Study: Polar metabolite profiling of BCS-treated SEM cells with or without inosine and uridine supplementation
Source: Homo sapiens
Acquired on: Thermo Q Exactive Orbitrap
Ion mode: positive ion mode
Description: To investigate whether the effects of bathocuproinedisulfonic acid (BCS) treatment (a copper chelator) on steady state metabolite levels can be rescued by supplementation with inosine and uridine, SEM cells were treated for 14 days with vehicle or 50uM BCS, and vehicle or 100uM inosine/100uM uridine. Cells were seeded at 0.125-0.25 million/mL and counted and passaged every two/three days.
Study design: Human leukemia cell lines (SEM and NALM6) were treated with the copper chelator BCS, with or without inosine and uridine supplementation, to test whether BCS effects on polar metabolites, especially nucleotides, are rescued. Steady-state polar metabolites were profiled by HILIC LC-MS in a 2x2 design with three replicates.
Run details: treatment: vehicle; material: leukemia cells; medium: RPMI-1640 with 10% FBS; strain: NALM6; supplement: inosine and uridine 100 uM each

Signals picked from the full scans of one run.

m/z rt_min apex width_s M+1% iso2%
401.011 12.41 1.4e5 17 - -
345.044 12.41 1.0e5 20 - -
363.055 12.43 5.1e5 18 - -
586.993 12.43 3.4e5 23 - -
385.037 12.43 3.3e5 17 13 -
351.055 12.43 1.0e5 27 - -
164.091 12.43 6.9e4 144 - -
406.097 12.43 5.6e4 11 - -
182.081 12.43 4.9e4 37 - -
225.196 12.43 4.8e4 12 - -
482.114 12.43 4.7e4 10 - -
181.122 12.43 4.7e4 13 - -
155.082 12.43 4.7e4 77 - -
562.993 12.45 1.5e5 23 - -
368.082 12.45 1.4e5 23 - -
988.942 12.45 1.0e5 19 - -
545.965 12.47 5.9e5 23 26 -
563.977 12.47 1.8e5 23 - -
587.996 12.49 1.0e5 24 - -
470.114 12.49 7.6e4 58 - -
621.943 12.49 5.8e4 19 - -
367.093 12.49 5.6e4 159 - -
377.118 12.49 5.5e4 12 - -
347.071 12.51 4.6e5 15 14 -
988.588 12.51 1.7e5 13 - -
152.057 12.51 1.6e5 32 - -
373.037 12.51 8.1e4 23 - -
118.090 12.51 5.2e4 19 - -
643.934 12.51 5.0e4 18 - -
189.135 12.51 4.8e4 20 - -
175.090 12.51 4.6e4 43 - -
988.529 12.53 1.7e5 15 - -
567.947 12.53 8.1e4 25 - -
588.991 12.53 6.7e4 25 - -
988.352 12.53 6.0e4 26 - -
545.985 12.53 5.0e4 7 - -
994.105 12.53 4.9e4 8 - -
988.645 12.55 2.3e5 14 - -
988.705 12.57 2.4e5 14 - -
988.766 12.57 1.9e5 5 - -
988.880 12.57 1.2e5 19 - -
933.722 12.57 8.7e4 26 - -
286.055 12.57 7.1e4 21 - -
369.053 12.57 6.1e4 14 - -
933.889 12.65 8.7e4 17 - -
520.105 12.65 7.1e4 25 - -
163.050 12.65 4.5e4 26 - -
161.128 12.67 6.2e5 25 9 -
934.001 12.69 9.6e4 12 - -
313.018 12.69 5.4e4 8 - -
174.113 12.69 4.5e4 49 - -
331.029 12.71 2.7e5 19 - -
988.411 12.71 1.3e5 6 - -
490.971 12.71 5.6e4 19 - -
138.105 12.71 4.6e4 38 - -
371.021 12.73 7.5e5 18 14 -
386.995 12.73 1.8e5 16 - -
393.003 12.73 1.2e5 19 - -
348.056 12.73 7.8e4 19 - -
127.061 12.73 6.7e4 103 - -
106.086 12.73 5.1e4 76 - -
274.274 12.73 4.8e4 31 - -
933.834 12.74 1.2e5 10 - -
269.211 12.74 4.5e4 33 - -
220.133 12.74 4.5e4 46 - -
144.102 12.76 2.6e5 26 - -
988.824 12.76 1.2e5 10 - -
172.982 12.76 5.9e4 20 - -
255.097 12.76 4.8e4 65 - -
705.938 12.78 8.0e4 14 - -
118.090 12.78 6.5e4 19 - -
933.557 12.78 5.6e4 8 - -
586.105 12.78 5.4e4 50 - -
933.667 12.80 8.7e4 12 - -
706.224 12.82 7.7e4 25 - -
247.165 12.84 5.4e4 42 - -
189.196 12.84 4.8e4 56 - -
147.055 12.84 4.8e4 23 - -
305.268 12.84 4.5e4 17 - -
216.632 12.86 7.8e4 19 - -
152.071 12.88 5.0e4 120 - -
338.071 12.92 8.6e4 23 - -
988.412 12.92 6.7e4 12 - -
234.982 12.96 9.9e4 13 - -
200.128 12.96 5.0e4 41 - -
188.176 12.98 3.2e5 185 - -
712.077 12.98 9.1e4 8 - -
343.027 12.98 5.4e4 17 - -
377.011 13.00 7.7e4 17 - -
214.032 13.00 5.6e4 74 - -
828.088 13.02 2.5e5 27 - -
339.055 13.04 2.5e5 14 - -
118.090 13.04 7.7e4 18 - -
994.108 13.04 5.4e4 6 - -
621.818 13.06 1.2e5 14 - -
369.053 13.06 1.2e5 15 - -
361.036 13.08 6.1e5 18 10 -
933.890 13.08 9.7e4 17 - -
344.076 13.08 7.5e4 12 - -
160.097 13.08 5.2e4 112 - -
100.076 13.08 5.0e4 38 - -
366.040 13.10 4.4e5 17 - -
240.050 13.10 1.6e5 12 - -
779.517 13.10 1.4e5 21 - -
322.092 13.10 8.9e4 13 - -
138.019 13.10 8.6e4 15 - -
358.367 13.10 5.2e4 39 - -
271.226 13.10 5.0e4 48 - -
328.109 13.10 4.8e4 55 - -
113.071 13.10 4.8e4 25 - -
347.072 13.12 8.8e5 14 16 -
276.071 13.12 8.2e5 12 10 -
441.134 13.12 4.3e5 13 19 -
212.055 13.12 3.7e5 12 - -
425.140 13.12 2.7e5 14 18 -
660.172 13.12 1.5e5 9 - -
827.754 13.12 9.0e4 19 - -
176.034 13.12 8.2e4 12 - -
383.129 13.12 6.9e4 12 - -
711.934 13.12 6.4e4 11 - -
87.008 13.12 5.9e4 11 - -
268.045 13.12 5.3e4 7 - -
380.129 13.14 8.8e5 13 16 -
286.055 13.14 8.2e5 11 10 -
194.045 13.14 5.8e5 12 - -
367.134 13.14 5.0e5 13 12 -
73.902 13.14 2.9e5 9 - -
714.725 13.14 2.9e5 19 - -
714.892 13.14 2.6e5 5 - -
362.029 13.14 2.1e5 15 - -
464.007 13.14 1.9e5 18 - -
681.100 13.14 1.6e5 11 49 -
687.109 13.14 1.4e5 11 - -
353.119 13.14 1.3e5 13 - -
492.182 13.14 1.3e5 13 - -
339.103 13.14 1.0e5 9 - -
779.334 13.14 1.0e5 17 - -
129.018 13.14 9.4e4 14 - -
120.102 13.14 8.6e4 200 - -
73.901 13.14 8.2e4 12 - -
222.040 13.14 7.9e4 13 - -
422.035 13.14 7.8e4 13 - -
857.570 13.14 7.4e4 11 - -
250.051 13.14 7.3e4 29 - -
382.014 13.14 7.3e4 17 - -
74.014 13.14 7.0e4 7 - -
111.007 13.14 6.5e4 11 - -
400.053 13.14 6.4e4 8 - -
85.028 13.14 6.0e4 14 - -
168.066 13.14 4.9e4 124 - -
112.050 13.14 4.8e4 21 - -
432.280 13.14 4.8e4 43 - -
429.289 13.14 4.8e4 85 - -
555.146 13.16 4.7e5 14 21 -
258.060 13.16 4.4e5 12 13 -
234.077 13.16 3.2e5 39 - -
714.474 13.16 1.6e5 18 145 -
428.384 13.16 1.4e5 190 - -
388.022 13.16 1.2e5 18 - -
385.072 13.16 1.1e5 13 - -
785.076 13.16 9.1e4 9 - -
152.034 13.16 8.6e4 27 - -
766.698 13.16 7.0e4 13 - -
158.045 13.16 5.4e4 45 - -
158.118 13.16 5.2e4 99 - -
203.103 13.16 5.1e4 50 - -
241.154 13.16 5.0e4 60 - -
103.058 13.16 4.7e4 76 - -
80.518 13.16 4.6e4 7 - -
344.036 13.18 1.4e5 14 - -
166.050 13.18 7.9e4 19 - -
396.198 13.18 4.7e4 46 - -
138.076 13.18 4.6e4 47 - -
779.426 13.20 1.6e5 5 - -
714.976 13.20 1.4e5 25 - -
659.592 13.20 8.7e4 12 - -
618.323 13.20 7.6e4 7 - -
659.823 13.22 9.5e4 27 - -
407.054 13.22 5.5e4 13 - -
779.699 13.24 1.6e5 13 - -
779.791 13.24 8.6e4 37 - -
659.669 13.24 8.0e4 11 - -
714.558 13.26 2.4e5 12 - -
712.362 13.26 6.7e4 17 - -
705.937 13.26 6.6e4 35 - -
714.642 13.28 3.2e5 14 - -
419.081 13.28 1.1e5 67 - -
476.196 13.28 6.7e4 12 - -
348.056 13.28 5.9e4 17 - -
828.757 13.30 5.4e4 17 - -
715.142 13.32 7.6e4 16 - -
176.055 13.32 5.3e4 43 - -
164.085 13.34 1.8e5 145 - -
84.081 13.36 6.2e4 24 - -
779.609 13.38 1.6e5 10 - -
459.074 13.38 5.7e4 57 - -
857.268 13.38 5.6e4 12 - -
659.901 13.38 5.3e4 28 - -
147.113 13.42 9.8e5 20 5 -
130.086 13.42 9.6e5 23 7 -
136.100 13.42 1.7e5 22 - -
129.102 13.42 9.3e4 41 - -
177.109 13.44 1.5e5 20 - -
118.090 13.44 7.1e4 13 - -
90.095 13.46 1.5e5 22 - -
199.091 13.46 9.8e4 17 - -
154.124 13.48 2.7e5 20 - -
715.059 13.48 7.8e4 25 - -
154.130 13.48 7.0e4 26 - -
214.032 13.48 6.7e4 38 - -
481.082 13.48 4.5e4 18 - -
230.027 13.50 5.4e4 34 - -
118.089 13.54 8.3e4 10 - -
266.172 13.58 5.9e4 81 - -
218.186 13.58 4.5e4 22 - -
89.107 13.60 4.6e4 30 - -
621.943 13.64 5.7e4 12 - -
659.669 13.64 4.6e4 7 - -
386.995 13.68 7.1e4 18 - -
706.224 13.68 6.0e4 19 - -
371.021 13.70 3.3e5 20 17 -
827.754 13.72 6.1e4 5 - -
712.219 13.74 7.3e4 38 - -
281.029 13.74 6.8e4 27 - -
366.066 13.76 6.7e5 20 15 -
349.039 13.76 2.1e5 17 - -
393.003 13.76 8.1e4 20 - -
779.426 13.78 6.9e4 11 - -
558.986 13.78 4.9e4 20 - -
365.105 13.78 4.5e4 38 - -
711.934 13.80 6.0e4 12 - -
142.948 13.80 5.1e4 109 - -
70.065 13.82 2.2e5 7 - -
401.032 13.82 5.8e4 23 - -
393.290 13.82 5.0e4 82 - -
621.568 13.84 2.1e5 18 - -
618.197 13.84 7.7e4 29 - -
580.955 13.84 5.5e4 15 - -
305.268 13.84 4.7e4 53 - -
277.179 13.84 4.5e4 34 - -
333.299 13.84 4.5e4 12 - -
175.111 13.86 3.8e5 10 - -
705.938 13.86 7.3e4 6 - -
828.088 13.88 2.1e5 9 - -
175.108 13.88 1.5e5 13 - -
560.108 13.88 8.7e4 24 - -
270.148 13.90 2.4e5 75 - -
428.036 13.90 6.6e4 14 - -
203.062 13.90 5.5e4 48 - -
106.086 13.90 5.1e4 36 - -
274.273 13.90 5.1e4 7 - -
391.960 13.92 4.7e4 38 - -
618.072 13.94 1.4e5 8 - -
185.059 13.94 9.6e4 11 - -
130.123 13.94 5.1e4 19 - -
163.148 13.94 4.7e4 11 - -
175.111 13.96 5.9e5 27 - -
175.179 13.96 3.0e5 12 - -
175.055 13.96 2.8e5 9 - -
185.118 13.96 2.3e5 15 - -
175.134 13.96 8.6e4 8 - -
386.206 13.96 6.6e4 23 - -
317.049 13.96 5.6e4 24 - -
179.090 13.96 5.5e4 23 - -
159.157 13.96 4.7e4 90 - -
70.065 13.98 3.6e5 19 - -
993.905 13.98 1.0e5 5 - -
74.023 13.98 7.3e4 30 - -
827.753 13.98 5.1e4 8 - -
185.119 14.00 2.7e5 26 - -
219.083 14.00 1.7e5 20 - -
617.947 14.00 1.4e5 9 - -
75.075 14.00 1.3e5 13 - -
157.108 14.00 1.2e5 27 - -
185.117 14.00 8.2e4 23 - -
219.108 14.00 5.9e4 11 - -
191.164 14.00 5.0e4 11 - -
161.165 14.00 4.5e4 25 - -
130.097 14.02 5.5e5 29 - -
197.101 14.02 5.1e5 20 - -
138.105 14.02 2.4e5 30 - -
157.170 14.02 1.6e5 137 - -
187.131 14.02 1.4e5 27 - -
714.976 14.02 5.4e4 14 - -
263.104 14.02 5.2e4 23 - -
328.109 14.02 5.0e4 51 - -
118.090 14.02 4.8e4 42 - -
158.092 14.04 7.7e5 30 - -
184.130 14.04 4.5e5 29 - -
207.109 14.04 1.7e5 21 - -
122.084 14.04 8.2e4 21 - -
73.063 14.04 7.5e4 26 - -
229.091 14.04 6.7e4 23 - -
87.079 14.04 6.1e4 24 - -
617.695 14.04 5.5e4 15 - -
239.066 14.04 5.3e4 26 - -
131.129 14.04 5.1e4 14 - -
213.075 14.04 4.6e4 8 - -
355.154 14.06 2.6e5 99 17 -
175.129 14.06 2.2e5 30 - -
119.085 14.06 1.9e5 86 - -
295.068 14.06 6.1e4 18 - -
709.646 14.08 2.2e5 9 - -
253.096 14.08 1.2e5 21 - -
186.134 14.08 7.7e4 23 - -
711.935 14.08 6.9e4 18 - -
619.066 14.08 6.1e4 13 - -
96.044 14.08 4.7e4 53 - -
185.138 14.12 8.8e4 27 - -
159.096 14.12 6.2e4 30 - -
705.938 14.12 5.9e4 6 - -
112.112 14.12 5.2e4 58 - -
577.413 14.12 5.0e4 30 - -
175.058 14.14 3.1e5 20 - -
185.134 14.14 1.4e5 30 - -
185.061 14.14 1.3e5 14 - -
712.148 14.14 8.5e4 17 - -
993.904 14.14 6.8e4 11 - -
206.055 14.14 5.0e4 31 - -
175.125 14.16 3.6e5 33 - -
167.104 14.16 2.0e5 30 - -
621.819 14.16 1.1e5 15 - -
706.223 14.16 1.0e5 6 - -
175.134 14.16 7.8e4 11 - -
252.163 14.16 7.3e4 23 - -
175.102 14.16 5.9e4 27 - -
193.122 14.16 4.7e4 33 - -
175.182 14.18 2.7e5 7 - -
175.059 14.18 1.3e5 24 - -
175.147 14.18 8.2e4 27 - -
185.062 14.18 5.9e4 23 - -
238.115 14.18 5.1e4 24 - -
618.198 14.20 8.2e4 24 - -
222.149 14.24 5.0e4 19 - -
426.368 14.26 4.8e4 21 - -
118.082 14.26 4.6e4 47 - -
714.809 14.31 6.1e4 13 - -
712.076 14.33 6.0e4 7 - -
705.937 14.37 6.7e4 11 - -
712.220 14.37 5.5e4 23 - -
189.135 14.39 2.4e5 24 - -
356.157 14.41 4.9e4 37 - -
710.650 14.43 6.9e4 6 - -
526.104 14.45 7.7e4 41 - -
130.123 14.47 4.7e4 26 - -
531.059 14.51 4.7e4 26 - -
160.076 14.58 9.3e4 96 - -
712.075 14.58 5.5e4 10 - -
618.323 14.60 5.5e4 44 - -
714.642 14.64 6.5e4 11 - -
127.061 14.66 4.5e4 96 - -
403.043 14.70 5.0e4 18 - -
621.818 14.74 7.7e4 18 - -
371.017 14.78 5.9e4 18 - -
391.960 14.80 4.8e4 160 - -
711.933 14.84 5.7e4 16 - -
119.085 14.86 1.9e5 20 - -
710.649 14.86 5.5e4 11 - -
178.071 14.86 4.7e4 20 - -
828.423 14.92 1.2e5 14 - -
192.050 14.96 7.4e4 159 - -
712.361 14.98 4.5e4 13 - -
456.938 15.04 2.0e5 24 18 -
152.057 15.04 6.0e4 162 - -
430.000 15.06 7.3e5 20 - -
434.956 15.06 4.1e5 22 17 9
119.085 15.06 1.9e5 13 - -
621.066 15.06 7.2e4 8 - -
230.027 15.06 5.5e4 149 - -
256.263 15.06 5.1e4 142 - -
497.952 15.06 4.7e4 18 - -
450.930 15.08 3.6e5 19 15 15
621.568 15.08 1.9e5 10 - -
646.043 15.08 5.3e4 20 - -
431.004 15.12 1.2e5 22 - -
554.905 15.12 8.6e4 23 - -
258.110 15.14 6.7e4 140 - -
827.753 15.14 6.1e4 16 - -
617.822 15.16 8.5e4 28 - -
431.995 15.16 5.8e4 22 - -
133.097 15.16 4.6e4 166 - -
706.368 15.18 5.3e4 13 - -
233.077 15.20 7.1e4 142 - -
219.174 15.24 4.5e4 41 - -
227.128 15.26 4.5e4 168 - -
621.818 15.28 6.3e4 81 - -
993.505 15.32 5.1e4 38 - -
993.306 15.32 4.6e4 6 - -
280.100 15.32 4.6e4 149 - -
710.649 15.34 6.2e4 30 - -
202.997 15.42 4.5e4 178 - -
134.056 15.44 2.5e5 43 - -
116.045 15.44 2.4e5 52 - -
396.915 15.46 6.1e4 175 - -
236.124 15.52 8.0e4 30 - -
206.113 15.58 6.0e4 42 - -
798.997 15.62 2.2e5 29 41 -
461.206 15.62 5.0e4 55 - -
621.067 15.64 7.8e4 25 - -
714.643 15.64 4.8e4 29 - -
